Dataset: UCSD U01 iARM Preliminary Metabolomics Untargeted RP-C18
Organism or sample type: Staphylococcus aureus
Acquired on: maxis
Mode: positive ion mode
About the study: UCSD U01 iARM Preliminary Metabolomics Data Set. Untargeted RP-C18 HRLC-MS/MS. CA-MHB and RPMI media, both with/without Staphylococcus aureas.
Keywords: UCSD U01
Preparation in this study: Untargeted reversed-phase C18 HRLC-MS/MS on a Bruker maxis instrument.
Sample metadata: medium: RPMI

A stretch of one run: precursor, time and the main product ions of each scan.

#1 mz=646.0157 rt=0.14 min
strong (>30%): 644.0093
medium (5-30%): 326.8703 332.9362 340.0250 404.7969 436.8568 497.8542 514.7710 535.3457 543.7172 544.7700 576.7017 582.7997 602.0198

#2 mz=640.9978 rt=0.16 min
strong (>30%): 186.9653 318.0213 321.0275 343.9549 388.8271 459.1898 500.7816 510.8724 518.0371 542.0544 582.0123 597.9634 602.0234 603.0317

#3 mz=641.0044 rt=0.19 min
strong (>30%): 602.0201
medium (5-30%): 52.9373 274.9216 370.9471 414.9631 424.8269 431.3482 433.8621 455.9819 524.9015 541.7028 562.0315 582.0228 589.6586

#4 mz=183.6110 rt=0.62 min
strong (>30%): 110.0722
medium (5-30%): 82.0544 83.0623 84.0681 86.1031 91.0570 93.0456 109.0629 111.0755 116.0682 118.0658 119.0492 123.0482 136.0763

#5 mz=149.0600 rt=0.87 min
strong (>30%): 88.9578 96.0867 98.9785 98.9923 103.0521 109.0768 110.0847 110.1067
medium (5-30%): 47.0589 88.9315 102.9653 121.0731 135.0918 146.0589

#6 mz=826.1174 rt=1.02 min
strong (>30%): 188.0699 622.0279
medium (5-30%): 189.0735 203.0519 205.0962 623.0293
weak (<5%): 146.0596 540.0060 624.0313 644.0067

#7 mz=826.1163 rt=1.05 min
strong (>30%): 188.0704 622.0288
medium (5-30%): 189.0733 203.0520 205.0967 623.0279 644.0083
weak (<5%): 146.0587 147.0646 203.1356 206.0988 298.1134 540.0035 624.0318

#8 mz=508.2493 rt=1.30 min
strong (>30%): 110.0720 227.1121 508.2466
medium (5-30%): 118.0852 156.0749 166.0613 209.1032 216.1239 235.1060 391.2062 419.1985 465.1857 490.2343 491.2464

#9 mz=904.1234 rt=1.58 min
strong (>30%): 283.1053 644.0086
medium (5-30%): 128.9592 164.0293 284.1069 285.1196 301.1150 329.1059 544.4357 579.4928 644.0966 645.0126 705.9644 792.7529

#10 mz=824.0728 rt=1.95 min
strong (>30%): 203.0524 644.0098
medium (5-30%): 72.9805 149.8357 158.9996 205.0579 223.8613 373.1671 444.0325 535.4790 538.8608 544.7281 622.0362 645.0118

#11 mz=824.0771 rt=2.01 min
strong (>30%): 203.0512 644.0065
medium (5-30%): 324.1230 345.0028 357.1526 452.9238 532.1080 553.6309 587.8353 609.5772 612.8504 633.6541 645.0026 651.6143

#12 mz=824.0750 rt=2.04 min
strong (>30%): 203.0517 644.0105
medium (5-30%): 202.9102 204.0569 205.0566 233.0856 375.9718 443.0444 456.4675 534.1274 626.1699 644.1130 645.0161 646.0253

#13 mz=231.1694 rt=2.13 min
strong (>30%): 125.0725 181.0974
medium (5-30%): 86.1003 97.0635 126.0747 132.1071 134.0702 136.0789 145.0253 154.9670 172.0872 173.1011 182.1026 183.1039

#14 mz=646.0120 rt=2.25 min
strong (>30%): 644.0115
medium (5-30%): 129.1031 175.0335 257.1459 275.0633 281.9471 287.1312 436.0468 526.0447 597.7524 602.0273 625.9561 644.0790 644.1254

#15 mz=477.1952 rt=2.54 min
strong (>30%): 140.0689 237.1206 263.0618 378.1216 477.1900
medium (5-30%): 126.0524 134.0656 158.1033 203.1008 204.1411 251.0821 281.0694 379.1236 379.2052

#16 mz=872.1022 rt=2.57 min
strong (>30%): 251.0819 644.0093
medium (5-30%): 252.0845 254.1021 259.7666 313.1093 418.8760 427.8747 488.0472 591.0352 645.0109 646.0219 744.8978 777.9902

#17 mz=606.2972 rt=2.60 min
strong (>30%): 244.1288
medium (5-30%): 60.0718 85.0287 145.0972 147.0768 148.0798 204.0893 215.1404 228.1168 245.1299 299.1581 330.1852 427.0362 442.7726

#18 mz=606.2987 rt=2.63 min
strong (>30%): 244.1287
medium (5-30%): 103.0602 130.0570 147.0761 169.1376 173.1290 204.0899 213.0844 215.1411 227.1069 245.1357 301.1807 342.1339 514.9559

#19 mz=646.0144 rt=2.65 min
strong (>30%): 644.0110
medium (5-30%): 69.0360 215.1364 216.1481 245.1066 268.9358 298.0906 304.1411 306.0370 379.4026 455.5464 486.9367 516.2153 547.1249

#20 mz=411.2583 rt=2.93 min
strong (>30%): 153.1031 171.1461 213.1224
medium (5-30%): 93.0460 96.0867 110.0734 132.0820 136.0501 179.0833 181.1375 188.1087 191.1830 214.1259 341.2431

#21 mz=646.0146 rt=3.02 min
strong (>30%): 644.0070
medium (5-30%): 110.0692 165.9597 171.1107 183.1308 263.3221 292.1143 306.9033 385.6660 433.4519 466.8034 557.7026 558.0126 602.0145

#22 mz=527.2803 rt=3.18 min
strong (>30%): 183.1488 211.1454
medium (5-30%): 88.0433 129.0857 172.0742 184.1087 184.1525 203.0996 209.1360 228.1678 241.0829 283.0904 317.1513 351.2413

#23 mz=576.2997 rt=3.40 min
strong (>30%): 110.0727 155.0921 217.1199 226.1181 235.1157 259.1323 266.1229 314.1691 331.1568 363.1761 428.2128
medium (5-30%): 245.1261 391.1711 500.2354

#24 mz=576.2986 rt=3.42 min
strong (>30%): 110.0723 217.1182 235.1198 266.1234 267.1281 314.1707 331.1587 363.1790 428.2122
medium (5-30%): 155.0925 226.1185 229.1555 245.1262 315.1557

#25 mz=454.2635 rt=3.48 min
strong (>30%): 147.0767 181.0973 183.1155 183.1470 209.0913 244.1283
medium (5-30%): 84.0471 86.1013 102.0523 112.1145 130.0505 227.1010 229.1190 245.1322

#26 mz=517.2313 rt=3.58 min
strong (>30%): 182.0435 197.0895 229.1541 289.0853
medium (5-30%): 114.0556 154.0497 155.0821 164.0320 169.1345 197.1329 225.0888 392.1805 453.2340 454.2409

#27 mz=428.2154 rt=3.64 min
strong (>30%): 110.0716 166.0608 217.1160 235.1172 266.1249 269.1053 363.1766 380.1697 397.1647
medium (5-30%): 101.0694 183.1493 199.1073 207.1223 252.0799

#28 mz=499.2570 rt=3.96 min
strong (>30%): 191.0804 217.1173 314.1701 346.1498 363.1758 474.2077
medium (5-30%): 110.0718 155.0925 209.0916 266.1248 318.1530 347.1546 446.2157 475.2084

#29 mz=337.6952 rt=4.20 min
strong (>30%): 86.1000 98.0606 110.0718 138.1292 169.1100 179.1162 181.1335 183.1487 195.1477 219.1095 227.1386 237.1204 319.0951 334.1719

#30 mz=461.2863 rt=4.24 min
strong (>30%): 110.0721 223.1539 229.1539 251.1476 263.1367 360.1895
medium (5-30%): 126.0548 157.0960 183.1488 197.1300 205.1026 211.1423 224.1546 264.1416

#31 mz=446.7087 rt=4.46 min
strong (>30%): 138.1282 167.0827 217.1342 225.1234 301.1884 322.1794 352.1842
medium (5-30%): 120.0802 147.1123 197.1669 204.1395 228.1275 229.1533 268.1644

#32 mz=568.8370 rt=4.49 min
strong (>30%): 226.1181 230.1127 468.2447
medium (5-30%): 115.0874 129.1024 133.0603 198.1224 212.1019 213.0869 231.1160 243.1354 339.2014 340.2042 469.2455

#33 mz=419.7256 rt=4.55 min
strong (>30%): 155.0820 183.1486 213.0856 217.1332 230.1137 245.1283 337.2198 399.2010
medium (5-30%): 127.0871 156.0841 172.1191 240.1702 252.1344 285.1959

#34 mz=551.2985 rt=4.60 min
strong (>30%): 200.1389 229.1536 326.2066
medium (5-30%): 141.1028 155.1179 183.1122 183.1490 201.1400 215.1385 222.1196 228.1333 327.2091 437.7340 438.2332

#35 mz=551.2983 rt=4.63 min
strong (>30%): 200.1395 229.1538 326.2059
medium (5-30%): 141.1019 155.1182 183.1121 195.1114 201.1402 215.1390 228.1320 325.1856 327.2096 437.7356
weak (<5%): 389.2087

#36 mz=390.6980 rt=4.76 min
strong (>30%): 110.0717 116.0700 143.1191 199.1085 215.1405 225.0963 227.1014 229.1163 229.1528 244.1289 245.1297 285.1217 322.1797 382.1728

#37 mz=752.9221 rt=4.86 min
strong (>30%): 215.1386 340.1599
medium (5-30%): 173.1283 216.1422 226.1179 316.1846 425.2498 453.2442 537.2999 620.3386 635.3486 638.3494 653.3606 654.3657

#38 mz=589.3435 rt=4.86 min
strong (>30%): 215.1383
medium (5-30%): 114.0916 212.1281 216.1402 227.1748 229.1549 234.1324 255.1693 311.1948
weak (<5%): 128.1074 185.1642 198.1125 228.1781 328.2208

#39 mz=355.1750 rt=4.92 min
strong (>30%): 120.0820 152.1422 154.1599 177.1016 197.1625 249.1044 275.1041 292.1513 297.1399 300.0983 311.1327 318.1112 346.1591 346.6686

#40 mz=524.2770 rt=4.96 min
strong (>30%): 116.0700 120.0812 169.1324 171.1491 197.1293 229.1575 245.1149 342.1773 376.6861 395.1472 425.2065 425.7098 508.2399
medium (5-30%): 199.1419

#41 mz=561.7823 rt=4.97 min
strong (>30%): 136.0758 217.1326 230.1131 235.1438
medium (5-30%): 155.0814 183.1482 213.0887 215.1393 245.1263 263.1380 264.1412 360.1905 361.1925 527.2903

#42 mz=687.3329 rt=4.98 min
strong (>30%): 183.1505 213.1226 229.1548 341.1788
medium (5-30%): 120.0812 197.1280 211.1443 212.1016 215.1408 217.0823 230.1573 440.2480 534.2160 685.3653

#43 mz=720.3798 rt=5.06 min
strong (>30%): 360.1906
medium (5-30%): 120.0794 212.1003 213.1568 215.1403 217.1322 226.1176 229.1529 230.1119 244.1298 245.1317 263.1375 361.1941 365.2542

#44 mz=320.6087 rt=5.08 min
strong (>30%): 116.0701 151.1239 178.1337
medium (5-30%): 104.0535 110.0703 120.0796 132.0798 185.1650 203.0690 246.1929 251.0923 265.0888 274.0971 299.0364

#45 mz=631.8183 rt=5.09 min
strong (>30%): 230.1130 337.2215
medium (5-30%): 114.0925 155.0823 183.1499 213.0870 213.1225 217.1335 231.1154 245.1274 277.1550 361.1735 365.2188 399.2003

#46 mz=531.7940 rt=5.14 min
strong (>30%): 215.1384
medium (5-30%): 169.1337 183.1125 183.1510 211.1447 216.1434 229.1508 230.1118 294.1782 308.1970 312.1918 391.2298 409.2418 426.2674

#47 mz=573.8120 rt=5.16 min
strong (>30%): 171.1491 199.1434 217.1323 426.2167 474.7421 475.2440
medium (5-30%): 199.1074 227.1020 245.1273 342.1803 344.1813 425.2085 426.7163 455.2639

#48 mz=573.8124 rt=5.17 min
strong (>30%): 171.1490 199.1436 245.1264 426.2156 474.7424 475.2450
medium (5-30%): 120.0814 217.1327 227.1019 342.1804 344.1792 426.7170 455.2634 475.7444

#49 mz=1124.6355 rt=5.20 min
strong (>30%): 583.3224 781.4600 926.4977 927.5017 1124.6354
medium (5-30%): 342.1794 344.1809 455.2650 472.2398 584.3239 653.3995 782.4631 827.4256 928.5045

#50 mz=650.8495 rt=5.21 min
strong (>30%): 183.1470 201.1229 217.1320 230.1130 300.1909 337.2210
medium (5-30%): 155.0807 211.1454 213.0863 229.1523 244.1263 245.1209 365.2194 594.3303

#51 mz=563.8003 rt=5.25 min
strong (>30%): 155.0820 162.0922 183.1485 213.0860 217.1331 230.1128 245.1270 261.1585 289.1538
medium (5-30%): 120.0823 171.1485 337.2222 342.1792 344.1798

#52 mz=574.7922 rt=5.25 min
strong (>30%): 162.0908 217.1340 230.1126 261.1584
medium (5-30%): 98.0976 155.0800 171.1487 183.1504 190.1216 197.1258 215.1387 229.1529 289.1527 337.2211

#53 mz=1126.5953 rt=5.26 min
strong (>30%): 365.2155 594.3211 595.3248 926.4963
medium (5-30%): 230.1121 289.1553 337.2223 583.3230 609.3381 781.4562 838.4429 927.4963 1124.6310 1126.6100

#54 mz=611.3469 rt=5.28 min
strong (>30%): 197.1276 245.1127
medium (5-30%): 120.0810 169.1335 209.0925 217.1326 296.1945 342.1800 343.1790 395.2642 427.2661 455.2663 492.3164 583.3243

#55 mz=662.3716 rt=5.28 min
strong (>30%): 245.1124
medium (5-30%): 120.0812 169.1328 197.1273 209.0901 246.1155 296.1971 298.1750 342.1803 397.2425 455.2619 496.3106 583.3219 584.3271

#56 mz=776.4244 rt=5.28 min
strong (>30%): 245.1123
medium (5-30%): 86.0975 197.1267 217.1338 230.1137 244.1280 296.1960 331.1605 342.1789 343.1953 472.2909 583.3221 584.3291 626.3513

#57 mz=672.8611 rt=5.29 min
strong (>30%): 169.1324 197.1290 199.1058 229.1546 245.1124 296.1950 298.1754 397.2399 496.3104
medium (5-30%): 155.0801 171.1116 263.1375 341.1815 369.2448

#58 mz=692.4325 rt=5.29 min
strong (>30%): 229.1537 326.2056
medium (5-30%): 183.1493 195.1092 213.1222 215.1346 226.1562 254.1488 327.2089 367.2309 368.2217 464.2837 622.0220 689.3442

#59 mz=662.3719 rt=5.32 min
strong (>30%): 86.0955 229.1545 245.1132 397.2426
medium (5-30%): 120.0814 126.0555 169.1297 197.1263 217.1356 355.1533 455.2627 472.2871 496.3148 583.3205

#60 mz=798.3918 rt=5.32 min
strong (>30%): 233.1282 261.1217 362.1806 376.1851 475.2649
medium (5-30%): 116.0696 211.1431 215.1371 262.1253 279.1333 303.1700 341.1812 377.1884 387.1888

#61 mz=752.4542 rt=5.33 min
strong (>30%): 230.1129 283.1996 311.1956 424.2794 425.2833 523.3472
medium (5-30%): 154.1599 170.1196 231.1128 284.2059 312.1971 329.1805 495.3534 524.3503

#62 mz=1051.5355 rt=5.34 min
strong (>30%): 229.1542 383.2268 384.2315 627.3463
medium (5-30%): 114.0888 286.1753 583.3214 628.3450 807.4692 827.4286 828.4318 890.5004 931.4878 1016.5311

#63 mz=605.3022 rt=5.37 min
strong (>30%): 114.0920 115.0953 150.0911 171.1499 198.1114 213.1593 216.1234 234.1335 241.1528 245.1154 425.2072 425.7104
medium (5-30%): 86.0976 583.3288

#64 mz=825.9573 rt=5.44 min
strong (>30%): 227.1018 344.1815 382.2287 583.3215
medium (5-30%): 199.1066 229.1185 230.1116 247.1270 269.1500 296.1953 342.1799 345.1844 455.2636 725.4204

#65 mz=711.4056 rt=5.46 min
strong (>30%): 199.1075 227.1025 229.1171 298.1736 344.1806 345.1840 397.2430 455.2641 496.3090 583.3200
medium (5-30%): 247.1287 342.1788 555.3278 584.3267

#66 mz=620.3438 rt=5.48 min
strong (>30%): 477.9875 540.0057
medium (5-30%): 230.1126 289.9403 331.9527 351.9566 393.9687 413.9767 415.9727 455.9854 457.9805 475.9940 541.0051 558.0148

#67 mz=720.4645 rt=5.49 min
strong (>30%): 244.1282 253.2271 281.2217
medium (5-30%): 140.1434 147.0786 154.1570 169.1324 245.1330 254.2314 282.2239 378.2714 379.2743 440.2491 477.3416

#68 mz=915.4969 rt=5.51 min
strong (>30%): 289.1538 383.2275
medium (5-30%): 217.1340 229.1541 245.1275 261.1584 286.1748 384.2310 386.2066 399.2010 533.2744 627.3477 628.3508 915.4960

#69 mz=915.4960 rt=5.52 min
strong (>30%): 229.1544 289.1542 383.2277
medium (5-30%): 217.1345 245.1280 261.1586 286.1750 384.2295 386.2078 399.2024 533.2721 627.3479 628.3494 915.4962

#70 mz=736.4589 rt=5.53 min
strong (>30%): 169.1332 229.1532 237.1948 244.1293 265.1901 409.2061 440.2550 461.3087
medium (5-30%): 217.1328 362.2404 381.2072 623.3242 672.3347 717.3424

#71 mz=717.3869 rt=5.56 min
strong (>30%): 169.1335 245.1128 310.1383 342.1817 409.2066 583.3209
medium (5-30%): 120.0832 244.1289 293.1284 381.2115 455.2618 480.2775 508.2756 584.3242

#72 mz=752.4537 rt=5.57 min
strong (>30%): 230.1125 283.2015 311.1942 424.2777 523.3487
medium (5-30%): 213.0858 231.1199 263.1383 284.2046 312.1985 329.1798 360.1918 425.2809 524.3517

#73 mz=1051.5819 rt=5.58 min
strong (>30%): 455.2649 583.3227 584.3246 807.4739 827.4285 828.4316 1051.5826
medium (5-30%): 225.1599 245.1120 342.1794 355.1610 555.3257 808.4792 829.4309

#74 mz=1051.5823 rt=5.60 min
strong (>30%): 455.2625 583.3220 584.3247 827.4274 828.4306
medium (5-30%): 197.1645 225.1588 245.1117 342.1800 373.1688 456.2664 807.4742 808.4814 1051.5831

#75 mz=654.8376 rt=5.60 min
strong (>30%): 114.0917 198.1122 213.1587 216.1252 229.1559 241.1567 245.1149 342.1808 426.2151 455.2615 474.7425 475.2454 475.7469 583.3210

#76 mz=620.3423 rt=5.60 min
strong (>30%): 477.9879 540.0048 558.0151
medium (5-30%): 211.1807 230.1125 289.9412 331.9514 351.9585 393.9684 413.9767 415.9706 455.9850 475.9919 541.0074

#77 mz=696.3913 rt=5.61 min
strong (>30%): 245.1132 455.2628 583.3202
medium (5-30%): 169.1336 195.1152 200.1393 211.1387 227.1014 228.1289 230.1125 342.1783 409.2443 427.2722 638.3493

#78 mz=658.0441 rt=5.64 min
strong (>30%): 245.1129 455.2642 583.3198
medium (5-30%): 183.1491 195.1110 215.1361 217.1373 229.1483 246.1188 342.1827 427.2736 472.2897 584.3273 638.3491

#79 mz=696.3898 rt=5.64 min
strong (>30%): 138.1276 229.1536 285.1944 313.1896 383.2270
medium (5-30%): 139.1306 155.0820 188.1430 200.1373 245.1119 286.1947 314.1939 467.2628 598.3601

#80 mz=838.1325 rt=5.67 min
strong (>30%): 245.1126 821.4206 822.4197
medium (5-30%): 340.1607 342.1772 358.2091 455.2607 472.2867 583.3179 584.3232 594.3261 638.3459 793.4229 827.4211

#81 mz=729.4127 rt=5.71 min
strong (>30%): 183.1119 200.1376 227.1013 229.1177 344.1786 345.1864 455.2645 583.3195
medium (5-30%): 211.1391 228.1339 229.1535 245.1257 427.2702 467.2711

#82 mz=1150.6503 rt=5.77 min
strong (>30%): 455.2641 583.3220 584.3276 926.4964 927.5010 1150.6499
medium (5-30%): 225.1598 342.1792 344.1797 472.2391 555.3289 585.3237 807.4758 808.4759

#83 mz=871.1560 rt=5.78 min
strong (>30%): 527.2797
medium (5-30%): 197.1322 226.1178 227.1012 296.1958 312.1629 341.2014 342.1751 344.1788 345.1818 428.2109 528.2847 583.3174 653.3580

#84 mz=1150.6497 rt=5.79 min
strong (>30%): 455.2622 583.3222 584.3259 926.4976 927.4987
medium (5-30%): 225.1583 342.1802 344.1807 456.2690 472.2376 679.4139 807.4736 928.5014 1150.6501

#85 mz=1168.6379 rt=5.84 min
strong (>30%): 594.3237 595.3281
medium (5-30%): 230.1101 303.2089 331.1972 332.2067 337.2244 365.2156 575.3251 610.3381 838.4443 839.4476 940.5429 1168.6404

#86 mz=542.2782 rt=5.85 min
strong (>30%): 136.0759 138.1272 155.0819 183.1501 187.1054 188.1443 217.1352 229.1537 245.1273 285.1941 286.2015 312.1535 337.2218 475.2188

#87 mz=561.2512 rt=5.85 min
strong (>30%): 204.1377 229.1544 303.2054
medium (5-30%): 140.1441 205.1409 230.1573 232.1338 304.2112 331.2006 391.6728 441.2147 525.2584 525.7557 561.2563

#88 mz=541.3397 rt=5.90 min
strong (>30%): 138.1284 285.1959
medium (5-30%): 139.1321 154.1591 188.1435 229.1537 283.2007 284.2049 286.1982 311.1948 313.1871 444.2831 445.2871 541.3361

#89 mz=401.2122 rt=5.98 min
strong (>30%): 401.2117
medium (5-30%): 91.0549 93.0767 109.0621 131.9727 134.0817 154.1614 163.0725 175.0415 176.8530 210.9166 213.1298 367.2534 399.2366

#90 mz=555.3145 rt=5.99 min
strong (>30%): 120.0800 136.0781 223.1816 245.1115 303.2072
medium (5-30%): 195.1129 204.1405 213.1193 227.1012 251.1755 255.2034 342.1800 348.2292 472.2875

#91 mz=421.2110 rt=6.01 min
strong (>30%): 171.0910 232.1111 421.2105
medium (5-30%): 103.0552 146.0602 157.0762 158.0837 197.0736 215.0784 261.1345 305.1273 381.1709 393.2092 418.2417
